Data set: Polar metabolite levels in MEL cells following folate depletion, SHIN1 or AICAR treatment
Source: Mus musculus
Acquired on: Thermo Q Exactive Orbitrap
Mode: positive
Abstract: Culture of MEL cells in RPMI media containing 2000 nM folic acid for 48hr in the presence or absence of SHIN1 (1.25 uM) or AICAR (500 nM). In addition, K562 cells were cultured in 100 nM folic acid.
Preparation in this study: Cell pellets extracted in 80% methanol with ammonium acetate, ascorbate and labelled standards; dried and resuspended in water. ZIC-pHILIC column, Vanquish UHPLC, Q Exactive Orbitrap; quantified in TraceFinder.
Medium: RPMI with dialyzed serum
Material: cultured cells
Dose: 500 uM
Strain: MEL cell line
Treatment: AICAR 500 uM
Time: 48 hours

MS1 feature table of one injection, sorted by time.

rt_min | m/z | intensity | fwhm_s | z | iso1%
7.34 | 328.064 | 3.2e5 | 8 | - | -
7.34 | 257.149 | 3.0e5 | 21 | - | -
7.34 | 286.104 | 2.8e5 | 9 | - | -
7.34 | 170.045 | 2.8e5 | 16 | - | -
7.34 | 392.119 | 2.7e5 | 7 | - | -
7.34 | 339.103 | 2.5e5 | 11 | - | -
7.36 | 421.145 | 5.2e5 | 8 | 1 | 21
7.36 | 434.129 | 4.1e5 | 7 | - | -
7.37 | 116.066 | 2.1e6 | 16 | - | -
7.37 | 116.104 | 1.2e6 | 14 | - | -
7.37 | 117.076 | 6.5e5 | 14 | - | -
7.37 | 121.088 | 5.5e5 | 18 | - | -
7.37 | 331.077 | 5.5e5 | 13 | 1 | 17
7.37 | 348.104 | 5.0e5 | 13 | - | -
7.37 | 196.120 | 5.0e5 | 14 | - | -
7.37 | 71.069 | 4.7e5 | 18 | - | -
7.41 | 116.038 | 1.1e6 | 9 | - | -
7.41 | 138.053 | 3.9e5 | 11 | - | -
7.41 | 116.056 | 3.7e5 | 9 | - | -
7.41 | 446.141 | 3.5e5 | 9 | 1 | 22
7.41 | 157.097 | 2.8e5 | 23 | - | -
7.45 | 231.134 | 1.1e6 | 11 | - | -
7.45 | 337.161 | 7.3e5 | 17 | 1 | 21
7.45 | 288.119 | 4.0e5 | 10 | 1 | 3
7.45 | 390.067 | 3.8e5 | 9 | 1 | 8
7.45 | 279.130 | 2.7e5 | 9 | - | -
7.45 | 372.056 | 2.6e5 | 7 | - | -
7.47 | 298.128 | 8.1e5 | 10 | - | -
7.47 | 354.202 | 5.5e5 | 22 | 1 | 30
7.49 | 173.056 | 1.0e6 | 14 | - | -
7.49 | 327.158 | 7.7e5 | 17 | 1 | 14
7.49 | 217.119 | 5.9e5 | 18 | - | -
7.49 | 134.081 | 4.6e5 | 18 | - | -
7.49 | 151.098 | 3.1e5 | 32 | - | -
7.49 | 116.081 | 3.0e5 | 11 | - | -
7.49 | 469.167 | 2.7e5 | 19 | 1 | 29
7.49 | 207.627 | 2.5e5 | 9 | - | -
7.49 | 116.059 | 2.5e5 | 11 | - | -
7.53 | 85.076 | 8.7e5 | 7 | - | -
7.53 | 103.087 | 6.7e5 | 7 | - | -
